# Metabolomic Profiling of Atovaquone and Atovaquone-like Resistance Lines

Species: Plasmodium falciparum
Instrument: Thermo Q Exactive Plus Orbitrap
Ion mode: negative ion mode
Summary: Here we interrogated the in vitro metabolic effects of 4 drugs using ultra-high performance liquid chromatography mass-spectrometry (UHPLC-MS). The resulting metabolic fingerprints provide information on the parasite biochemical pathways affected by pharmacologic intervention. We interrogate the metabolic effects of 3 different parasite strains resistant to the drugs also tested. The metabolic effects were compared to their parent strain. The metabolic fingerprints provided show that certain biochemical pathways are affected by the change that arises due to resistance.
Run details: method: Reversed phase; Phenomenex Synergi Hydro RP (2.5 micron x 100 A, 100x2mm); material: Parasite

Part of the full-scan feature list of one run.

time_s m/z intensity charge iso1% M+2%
430 105.017 1.1e5 - - -
430 144.103 7.4e4 - - -
430 190.108 5.5e4 - - -
430 280.185 5.1e4 - - -
430 218.103 1.3e5 - - -
430 208.074 7.3e4 - - -
430 138.988 5.9e4 - - -
432 296.187 2.9e5 1 17 -
434 104.021 5.1e4 - - -
434 266.224 4.9e4 - - -
434 191.073 2.4e5 - - -
434 334.241 5.4e4 - - -
435 360.239 7.3e4 - - -
435 288.218 7.2e4 - - -
435 376.270 6.0e4 1 21 -
435 209.963 1.1e5 - - -
435 221.103 1.1e5 - - -
435 224.096 9.9e4 - - -
436 153.103 2.0e5 1 10 7
436 203.092 7.4e4 - - -
438 234.134 2.7e5 1 12 -
438 272.187 2.2e5 1 14 -
438 223.979 7.9e4 - - -
438 299.234 6.3e4 - - -
438 354.138 8.7e4 - - -
438 220.119 8.0e4 - - -
439 190.077 6.5e4 - - -
440 384.148 1.2e5 - - -
440 310.217 1.2e5 - - -
440 309.221 5.0e4 - - -
440 295.201 9.0e4 - - -
441 127.019 1.5e5 - - -
441 319.224 5.9e4 - - -
441 238.106 4.7e4 - - -
442 107.013 2.6e5 - - -
442 108.012 2.3e5 - - -
442 290.197 2.1e5 1 16 -
442 351.264 1.6e5 1 16 -
442 266.211 1.5e5 - - -
442 229.192 1.2e5 - - -
442 334.237 1.1e5 - - -
442 344.244 1.1e5 - - -
442 333.240 1.1e5 - - -
442 350.232 8.7e4 - - -
442 320.221 8.6e4 - - -
442 157.009 7.5e4 - - -
442 220.119 7.5e4 - - -
442 317.244 7.3e4 - - -
442 86.061 6.5e4 - - -
442 330.229 6.1e4 - - -
442 209.166 6.1e4 - - -
442 190.108 6.0e4 - - -
442 205.071 5.6e4 - - -
442 294.205 4.9e4 - - -
442 346.260 4.8e4 - - -
442 204.124 2.8e5 - - -
442 128.018 2.3e5 - - -
442 202.145 2.3e5 - - -
442 137.043 2.2e5 - - -
442 235.118 2.1e5 1 11 -
442 130.014 2.1e5 - - -
442 110.008 2.1e5 - - -
442 165.035 2.0e5 - - -
442 139.038 2.0e5 - - -
442 127.040 1.8e5 - - -
442 218.103 1.7e5 - - -
442 98.972 1.3e5 - - -
442 157.007 1.3e5 - - -
442 116.040 1.2e5 - - -
442 106.016 1.1e5 - - -
442 174.021 1.1e5 - - -
442 163.039 1.1e5 - - -
442 118.036 1.0e5 - - -
442 144.974 1.0e5 - - -
442 124.026 1.0e5 - - -
442 164.038 9.9e4 - - -
442 123.027 9.9e4 - - -
442 286.158 9.7e4 - - -
442 259.202 9.1e4 - - -
442 156.067 7.8e4 - - -
442 343.260 7.7e4 - - -
442 126.023 7.2e4 - - -
442 316.226 7.1e4 - - -
442 121.011 6.8e4 - - -
442 282.171 6.6e4 - - -
442 153.018 6.2e4 - - -
442 136.046 5.7e4 - - -
442 276.181 5.4e4 - - -
442 375.286 5.0e4 - - -
442 213.197 4.9e4 - - -
442 158.993 4.8e4 - - -
443 221.103 1.9e5 - - -
443 175.017 1.6e5 - - -
443 156.010 1.1e5 - - -
443 249.174 1.0e5 - - -
443 264.952 7.3e4 - - -
443 196.992 5.8e4 - - -
443 122.033 9.4e4 - - -
443 176.016 6.0e4 - - -
443 196.995 5.7e4 - - -
444 155.011 3.1e5 - - -
444 127.020 1.0e5 - - -
444 368.153 8.3e4 - - -
444 177.013 7.4e4 - - -
444 140.999 7.1e4 - - -
445 154.015 2.1e5 - - -
445 128.005 1.7e5 - - -
445 194.988 1.2e5 - - -
445 173.022 8.3e4 - - -
445 172.025 5.7e4 - - -
445 142.979 3.1e5 - - -
445 145.009 2.9e5 - - -
445 156.997 1.5e5 - - -
445 161.889 1.5e5 - - -
445 164.957 1.4e5 - - -
445 162.888 1.3e5 - - -
445 168.989 1.2e5 - - -
445 140.986 9.9e4 - - -
445 188.972 8.7e4 - - -
445 141.000 7.9e4 - - -
445 110.987 7.9e4 - - -
445 144.012 7.2e4 - - -
445 141.982 7.0e4 - - -
445 162.043 6.7e4 - - -
445 140.983 6.6e4 - - -
445 102.056 5.2e4 - - -
445 140.977 5.0e4 - - -
446 153.015 3.2e5 - - -
446 166.891 7.9e4 - - -
447 164.889 2.0e5 - - -
447 260.975 1.5e5 - - -
447 163.890 9.0e4 - - -
447 160.889 8.4e4 - - -
447 133.014 7.8e4 - - -
447 162.893 6.2e4 - - -
448 165.015 1.2e5 - - -
448 170.991 6.6e4 - - -
449 147.004 1.9e5 - - -
449 124.006 8.9e4 - - -
449 146.046 7.0e4 - - -
449 154.996 5.2e4 - - -
449 152.019 2.5e5 - - -
449 158.890 1.2e5 - - -
449 122.033 9.5e4 - - -
449 154.975 9.3e4 - - -
449 180.975 5.7e4 - - -
450 88.988 9.9e4 - - -
450 105.019 8.2e4 - - -
450 250.992 7.9e4 - - -
451 322.235 1.7e5 - - -
451 141.034 1.1e5 - - -
451 146.008 4.8e4 - - -
452 118.969 2.1e5 - - -
452 211.074 1.9e5 - - -
452 210.090 8.7e4 - - -
452 198.975 8.5e4 - - -
452 174.947 6.2e4 - - -
452 258.991 5.9e4 - - -
452 167.011 5.7e4 - - -
452 323.228 3.3e5 - - -
452 192.958 2.0e5 - - -
452 154.928 1.2e5 - - -
452 208.074 9.8e4 - - -
452 102.957 7.8e4 - - -
452 194.955 6.1e4 - - -
452 264.137 5.7e4 - - -
453 141.034 1.0e5 - - -
453 227.148 5.5e4 - - -
454 176.988 1.6e5 - - -
454 198.054 1.0e5 - - -
454 265.008 1.5e5 - - -
454 221.103 1.1e5 - - -
454 127.019 8.4e4 - - -
454 141.005 8.3e4 - - -
454 324.232 6.7e4 - - -
454 245.983 5.6e4 - - -
455 141.000 1.0e5 - - -
455 254.959 1.3e5 - - -
455 122.033 1.2e5 - - -
455 186.966 1.1e5 - - -
455 151.038 9.0e4 - - -
455 327.037 7.9e4 - - -
455 116.072 7.2e4 - - -
455 422.997 6.8e4 - - -
455 225.024 6.1e4 - - -
456 220.960 6.2e4 - - -
456 150.023 5.3e4 - - -
457 111.020 1.8e5 - - -
457 122.033 1.1e5 - - -
457 276.940 4.8e4 - - -
458 340.994 1.1e5 - - -
458 316.979 1.1e5 - - -
458 287.994 5.4e4 - - -
458 141.034 1.2e5 - - -
458 141.000 9.4e4 - - -
458 151.023 7.6e4 - - -
459 221.103 8.8e4 - - -
459 201.017 7.4e4 - - -
459 148.980 5.5e4 - - -
460 297.057 7.2e4 - - -
460 114.024 5.5e4 - - -
461 232.998 6.5e4 - - -
461 302.999 5.1e4 - - -
461 329.017 1.6e5 - - -
461 133.031 7.8e4 - - -
462 215.054 3.3e5 - - -
462 115.021 2.1e5 - - -
462 201.038 1.8e5 - - -
462 135.027 1.6e5 - - -
462 122.033 1.2e5 - - -
462 389.302 1.0e5 - - -
462 335.034 1.0e5 - - -
462 137.023 7.6e4 - - -
462 218.999 6.6e4 - - -
462 208.983 6.0e4 - - -
462 291.040 5.5e4 - - -
462 211.020 4.7e4 - - -
462 236.971 2.3e5 - - -
462 149.061 2.2e5 - - -
462 146.983 1.5e5 - - -
462 222.999 1.4e5 - - -
462 160.106 1.3e5 - - -
462 239.015 9.9e4 - - -
462 189.057 8.5e4 - - -
462 274.962 6.3e4 - - -
462 130.051 5.5e4 - - -
462 283.041 5.4e4 - - -
462 235.979 5.0e4 - - -
463 96.976 6.0e4 - - -
464 221.103 1.0e5 - - -
464 318.974 4.9e4 - - -
464 141.000 1.0e5 - - -
464 127.019 8.1e4 - - -
465 122.033 1.1e5 - - -
465 141.033 8.9e4 - - -
466 224.023 2.4e5 - - -
466 349.049 1.3e5 - - -
467 343.032 2.6e5 - - -
467 88.004 7.2e4 - - -
467 141.033 7.2e4 - - -
468 171.103 2.7e5 - - -
468 114.020 8.3e4 - - -
468 147.029 5.2e4 - - -
469 135.045 2.7e5 - - -
469 122.033 1.0e5 - - -
470 143.071 2.3e5 - - -
470 101.024 2.2e5 - - -
470 162.996 1.4e5 - - -
470 148.046 1.3e5 - - -
470 116.035 9.6e4 - - -
470 117.019 7.3e4 - - -
470 138.988 6.5e4 - - -
470 373.010 6.0e4 - - -
470 168.066 5.7e4 - - -
470 187.109 5.2e4 - - -
470 158.082 1.5e5 - - -
470 366.993 1.4e5 - - -
470 199.028 1.0e5 - - -
470 169.029 9.4e4 - - -
470 105.044 8.2e4 - - -
470 131.035 7.2e4 - - -
470 99.009 6.6e4 - - -
470 213.071 6.2e4 - - -
470 131.071 6.0e4 - - -
470 210.038 5.6e4 - - -
470 213.074 5.3e4 - - -
470 243.002 5.0e4 - - -
470 382.013 4.6e4 - - -
471 147.047 1.9e5 - - -
471 141.034 1.1e5 - - -
471 170.007 7.7e4 - - -
471 156.001 7.3e4 - - -
471 129.056 3.1e5 - - -
471 141.000 1.1e5 - - -
471 169.087 7.4e4 - - -
471 212.129 5.4e4 - - -
471 227.090 5.2e4 - - -
472 203.032 7.1e4 - - -
472 151.020 6.7e4 - - -
472 210.008 5.7e4 - - -
472 214.145 5.4e4 - - -
472 129.036 5.0e4 - - -
474 221.103 1.1e5 - - -
474 209.041 1.1e5 - - -
474 189.035 8.5e4 - - -
474 230.072 4.7e4 - - -
474 262.032 6.6e4 - - -
476 156.991 2.5e5 - - -
476 276.992 7.1e4 - - -
476 268.049 6.9e4 - - -
476 169.062 6.8e4 - - -
476 151.040 6.1e4 - - -
476 147.030 4.8e4 - - -
477 186.077 6.0e4 - - -
477 141.038 4.9e4 - - -
477 300.009 1.7e5 - - -
477 122.033 1.2e5 - - -
477 326.979 5.0e4 - - -
478 463.012 5.9e4 - - -
480 159.024 5.3e4 - - -
480 149.045 2.0e5 - - -
480 117.929 1.7e5 - - -
480 203.991 8.1e4 - - -
480 425.035 5.7e4 - - -
480 111.081 5.4e4 - - -
480 129.005 5.0e4 - - -
481 143.021 3.2e5 - - -
481 220.996 2.2e5 - - -
481 387.026 1.3e5 - - -
481 251.051 1.2e5 - - -
481 241.106 1.1e5 - - -
481 311.072 9.5e4 - - -
481 162.931 8.7e4 - - -
481 306.026 7.3e4 - - -
481 146.050 5.7e4 - - -
481 227.031 5.6e4 - - -
481 184.115 5.5e4 - - -
481 181.072 5.3e4 - - -
481 233.154 5.0e4 - - -
481 122.033 1.2e5 - - -
481 255.233 5.2e4 - - -
482 114.934 7.7e4 - - -
482 270.975 6.1e4 - - -
483 141.034 1.0e5 - - -
484 122.033 1.1e5 - - -
486 140.987 9.6e4 - - -
486 141.000 1.0e5 - - -
487 122.033 1.1e5 - - -
487 221.103 9.5e4 - - -
487 187.047 5.8e4 - - -
488 141.034 9.7e4 - - -
488 140.983 5.1e4 - - -
490 289.028 5.5e4 - - -
490 100.004 6.4e4 - - -
490 195.043 5.4e4 - - -
491 196.092 2.2e5 - - -
492 141.034 7.1e4 - - -
493 224.127 1.5e5 - - -
494 221.103 9.0e4 - - -
495 122.033 1.1e5 - - -
496 279.145 7.4e4 - - -
496 204.121 1.1e5 - - -
496 141.028 8.0e4 - - -
498 227.041 1.2e5 - - -
498 167.020 1.4e5 - - -
498 306.076 1.1e5 - - -
499 141.034 1.0e5 - - -
501 141.034 7.4e4 - - -
502 140.999 9.7e4 - - -
502 140.987 1.1e5 - - -
504 144.066 5.1e4 - - -
504 99.045 9.2e4 - - -
505 166.994 1.6e5 - - -
505 141.033 1.0e5 - - -
506 141.000 1.0e5 - - -
506 170.051 4.9e4 - - -
507 219.087 2.6e5 - - -
507 159.066 1.4e5 - - -
507 122.033 1.2e5 - - -
509 113.024 5.6e4 - - -
510 141.034 1.1e5 - - -
511 262.166 1.7e5 1 14 -
511 215.023 6.1e4 - - -
514 141.000 1.1e5 - - -
515 122.033 1.0e5 - - -
517 129.019 5.6e4 - - -
520 141.034 9.0e4 - - -
522 140.987 7.7e4 - - -
524 263.012 1.7e5 - - -
524 188.017 3.0e5 - - -
524 225.994 7.9e4 - - -
524 174.002 6.5e4 - - -
525 219.977 1.5e5 - - -
525 141.000 9.5e4 - - -
525 129.976 6.0e4 - - -
525 161.913 4.6e4 - - -
526 146.966 2.9e5 - - -
526 122.033 1.2e5 - - -
526 141.034 1.1e5 - - -
527 122.033 9.4e4 - - -
530 141.000 8.9e4 - - -
532 122.033 1.0e5 - - -
533 140.987 6.1e4 - - -
533 283.011 4.8e4 - - -
534 169.017 5.9e4 - - -
535 140.995 5.1e4 - - -
537 248.997 6.4e4 - - -
537 220.144 5.4e4 - - -
538 205.127 5.7e4 - - -
539 110.976 6.3e4 - - -
540 166.994 1.7e5 - - -
540 141.000 8.5e4 - - -
542 141.055 8.2e4 - - -
543 141.000 8.2e4 - - -
548 127.040 8.4e4 - - -
549 166.994 1.6e5 - - -
549 141.055 8.4e4 - - -
549 141.034 9.3e4 - - -
550 143.032 2.2e5 - - -
550 207.025 1.9e5 - - -
